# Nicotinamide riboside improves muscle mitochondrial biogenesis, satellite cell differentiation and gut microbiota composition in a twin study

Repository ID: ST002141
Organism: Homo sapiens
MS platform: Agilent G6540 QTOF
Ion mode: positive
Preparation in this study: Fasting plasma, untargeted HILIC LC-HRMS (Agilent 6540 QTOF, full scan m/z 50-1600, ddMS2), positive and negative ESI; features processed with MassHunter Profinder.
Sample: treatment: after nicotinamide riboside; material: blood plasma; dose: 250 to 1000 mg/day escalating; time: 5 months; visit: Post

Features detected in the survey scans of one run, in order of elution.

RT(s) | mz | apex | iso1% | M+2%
59 | 356.242 | 5.2e2 | - | -
59 | 156.114 | 4.8e2 | - | -
59 | 346.134 | 4.3e2 | - | -
59 | 364.306 | 3.9e2 | - | -
60 | 751.572 | 1.5e3 | 40 | -
60 | 678.560 | 1.2e3 | - | -
60 | 331.236 | 1.1e3 | - | -
60 | 226.182 | 1.0e3 | - | -
60 | 257.222 | 8.0e2 | - | -
60 | 227.171 | 7.8e2 | - | -
60 | 378.324 | 7.6e2 | - | -
60 | 342.686 | 7.1e2 | - | -
60 | 708.496 | 5.7e2 | - | -
60 | 131.162 | 5.2e2 | - | -
60 | 366.375 | 4.5e2 | - | -
60 | 713.562 | 4.5e2 | - | -
60 | 111.091 | 4.5e2 | - | -
60 | 410.291 | 1.9e3 | - | -
60 | 753.590 | 1.0e3 | - | -
60 | 229.199 | 8.9e2 | - | -
60 | 240.232 | 8.6e2 | - | -
60 | 308.187 | 6.8e2 | - | -
60 | 316.321 | 6.7e2 | - | -
61 | 100.112 | 1.1e3 | - | -
61 | 300.210 | 7.3e2 | - | -
61 | 237.234 | 7.1e2 | - | -
61 | 363.312 | 6.9e2 | - | -
61 | 522.379 | 6.6e2 | - | -
61 | 262.253 | 6.4e2 | - | -
61 | 195.080 | 4.8e2 | - | -
61 | 672.528 | 4.5e2 | - | -
61 | 496.420 | 2.1e3 | - | -
61 | 196.145 | 9.8e2 | - | -
61 | 792.464 | 8.4e2 | 58 | -
61 | 1433.159 | 7.1e2 | 106 | -
61 | 1461.135 | 5.3e2 | - | -
61 | 649.527 | 4.2e2 | - | -
61 | 211.167 | 3.8e2 | - | -
62 | 274.202 | 2.0e3 | - | -
62 | 742.536 | 1.2e3 | 38 | -
62 | 739.517 | 1.2e3 | - | -
62 | 219.990 | 7.8e2 | - | -
62 | 802.493 | 7.4e2 | 43 | -
62 | 744.580 | 6.7e2 | - | -
62 | 391.344 | 6.1e2 | - | -
62 | 227.128 | 5.7e2 | - | -
62 | 704.443 | 4.7e2 | - | -
63 | 699.544 | 1.4e3 | 58 | -
63 | 779.540 | 9.4e2 | - | -
63 | 1402.113 | 8.3e2 | 69 | -
63 | 125.000 | 8.1e2 | - | -
63 | 102.066 | 7.8e2 | - | -
63 | 828.435 | 6.0e2 | 60 | -
63 | 730.029 | 5.4e2 | - | -
63 | 723.540 | 1.4e3 | 48 | -
63 | 707.491 | 9.2e2 | - | -
63 | 394.209 | 7.8e2 | - | -
63 | 1392.123 | 6.5e2 | - | -
63 | 374.290 | 5.2e2 | - | -
63 | 372.276 | 4.7e2 | - | -
63 | 573.850 | 4.1e2 | - | -
63 | 238.191 | 3.7e2 | - | -
64 | 418.208 | 1.5e3 | - | -
64 | 1378.107 | 1.4e3 | 91 | 33
64 | 356.191 | 1.1e3 | - | -
64 | 740.518 | 7.5e2 | - | -
64 | 273.218 | 4.6e2 | - | -
64 | 711.538 | 4.0e2 | - | -
64 | 753.519 | 3.8e2 | - | -
64 | 1485.131 | 3.7e2 | - | -
65 | 687.542 | 2.3e3 | 38 | -
65 | 1376.091 | 8.5e2 | 98 | -
65 | 408.331 | 5.8e2 | - | -
65 | 113.107 | 4.5e2 | - | -
65 | 157.171 | 3.7e2 | - | -
65 | 181.169 | 3.7e2 | - | -
65 | 382.259 | 1.2e3 | - | -
65 | 732.552 | 8.1e2 | - | -
65 | 285.300 | 6.8e2 | - | -
65 | 237.231 | 4.9e2 | - | -
65 | 396.361 | 3.8e2 | - | -
66 | 697.527 | 1.3e3 | 42 | -
66 | 251.153 | 6.2e2 | - | -
66 | 243.135 | 5.8e2 | - | -
66 | 156.114 | 5.5e2 | - | -
66 | 283.174 | 4.9e2 | - | -
66 | 829.676 | 4.1e2 | - | -
66 | 697.523 | 1.3e3 | 44 | -
66 | 370.248 | 8.8e2 | - | -
66 | 713.497 | 7.8e2 | 62 | -
66 | 566.427 | 7.2e2 | - | -
66 | 199.132 | 6.4e2 | - | -
66 | 672.523 | 4.4e2 | - | -
66 | 536.408 | 4.2e2 | - | -
66 | 454.375 | 4.0e2 | - | -
66 | 214.182 | 4.0e2 | - | -
67 | 488.276 | 9.9e2 | - | -
67 | 481.359 | 6.1e2 | - | -
67 | 695.506 | 5.9e2 | - | -
67 | 578.415 | 4.7e2 | - | -
67 | 347.312 | 4.4e2 | - | -
67 | 827.663 | 3.7e2 | - | -
68 | 164.103 | 1.2e3 | - | -
68 | 194.116 | 1.1e3 | - | -
68 | 537.535 | 1.0e3 | - | -
68 | 472.302 | 9.8e2 | - | -
68 | 114.055 | 9.0e2 | - | -
68 | 391.338 | 7.1e2 | - | -
68 | 171.150 | 6.8e2 | - | -
68 | 659.512 | 6.3e2 | - | -
68 | 185.164 | 6.0e2 | - | -
68 | 195.150 | 5.4e2 | - | -
68 | 364.141 | 5.2e2 | - | -
68 | 343.290 | 5.0e2 | - | -
68 | 287.171 | 4.2e2 | - | -
68 | 350.289 | 4.2e2 | - | -
68 | 380.337 | 2.3e3 | - | -
69 | 272.186 | 1.8e3 | - | -
69 | 645.495 | 1.6e3 | 50 | -
69 | 398.372 | 8.7e2 | - | -
69 | 285.297 | 8.0e2 | - | -
69 | 812.663 | 7.0e2 | - | -
69 | 312.157 | 6.9e2 | - | -
69 | 565.566 | 6.6e2 | - | -
69 | 313.329 | 4.7e2 | - | -
69 | 601.472 | 4.7e2 | - | -
69 | 426.362 | 4.6e2 | - | -
69 | 153.065 | 3.9e2 | - | -
69 | 626.301 | 2.2e3 | 40 | -
69 | 143.123 | 1.1e3 | - | -
69 | 425.366 | 1.1e3 | - | -
69 | 633.495 | 5.5e2 | - | -
69 | 243.211 | 4.5e2 | - | -
69 | 665.459 | 4.4e2 | - | -
69 | 201.112 | 4.0e2 | - | -
70 | 297.254 | 1.0e3 | - | -
70 | 174.149 | 1.0e3 | - | -
70 | 497.421 | 7.5e2 | - | -
70 | 100.112 | 4.5e2 | - | -
70 | 300.206 | 3.8e2 | - | -
71 | 619.481 | 1.6e3 | - | -
71 | 116.106 | 6.7e2 | - | -
71 | 585.476 | 5.1e2 | - | -
71 | 346.259 | 1.5e3 | - | -
71 | 538.387 | 8.7e2 | - | -
71 | 590.320 | 8.5e2 | - | -
71 | 608.462 | 8.5e2 | - | -
71 | 266.223 | 6.8e2 | - | -
71 | 64.016 | 5.3e2 | - | -
71 | 195.185 | 5.0e2 | - | -
71 | 224.130 | 4.4e2 | - | -
71 | 717.579 | 4.3e2 | - | -
71 | 365.341 | 4.2e2 | - | -
71 | 214.182 | 4.1e2 | - | -
72 | 356.243 | 1.2e3 | - | -
72 | 572.366 | 1.1e3 | 48 | -
72 | 615.486 | 7.4e2 | - | -
72 | 584.264 | 5.6e2 | - | -
72 | 319.284 | 5.5e2 | - | -
72 | 351.327 | 5.5e2 | - | -
72 | 346.132 | 5.1e2 | - | -
72 | 538.537 | 5.0e2 | - | -
72 | 172.097 | 4.7e2 | - | -
72 | 251.185 | 4.6e2 | - | -
72 | 347.315 | 4.5e2 | - | -
72 | 206.191 | 4.2e2 | - | -
72 | 170.129 | 3.8e2 | - | -
72 | 105.954 | 1.5e3 | - | -
72 | 606.448 | 1.5e3 | 37 | -
72 | 676.284 | 1.4e3 | 50 | -
72 | 566.322 | 9.2e2 | - | -
72 | 226.181 | 8.1e2 | - | -
72 | 679.512 | 8.0e2 | - | -
72 | 195.147 | 7.1e2 | - | -
72 | 299.140 | 6.9e2 | - | -
72 | 109.077 | 6.6e2 | - | -
72 | 1092.706 | 5.5e2 | - | -
72 | 462.320 | 4.4e2 | - | -
72 | 382.378 | 3.7e2 | - | -
73 | 595.348 | 2.1e3 | - | -
73 | 1070.722 | 7.0e2 | - | -
73 | 623.288 | 6.6e2 | - | -
73 | 122.082 | 6.4e2 | - | -
73 | 528.431 | 4.8e2 | - | -
73 | 372.277 | 4.2e2 | - | -
73 | 272.230 | 3.9e2 | - | -
74 | 1067.703 | 2.2e3 | 56 | -
74 | 1003.707 | 2.2e3 | 65 | 18
74 | 562.326 | 1.9e3 | 37 | -
74 | 580.431 | 1.1e3 | 40 | -
74 | 453.397 | 8.2e2 | - | -
74 | 168.123 | 7.2e2 | - | -
74 | 732.344 | 6.2e2 | - | -
74 | 178.158 | 5.8e2 | - | -
74 | 1023.678 | 5.6e2 | - | -
74 | 251.156 | 5.3e2 | - | -
74 | 503.330 | 4.9e2 | - | -
74 | 532.442 | 4.4e2 | - | -
74 | 396.353 | 4.4e2 | - | -
74 | 618.478 | 4.3e2 | - | -
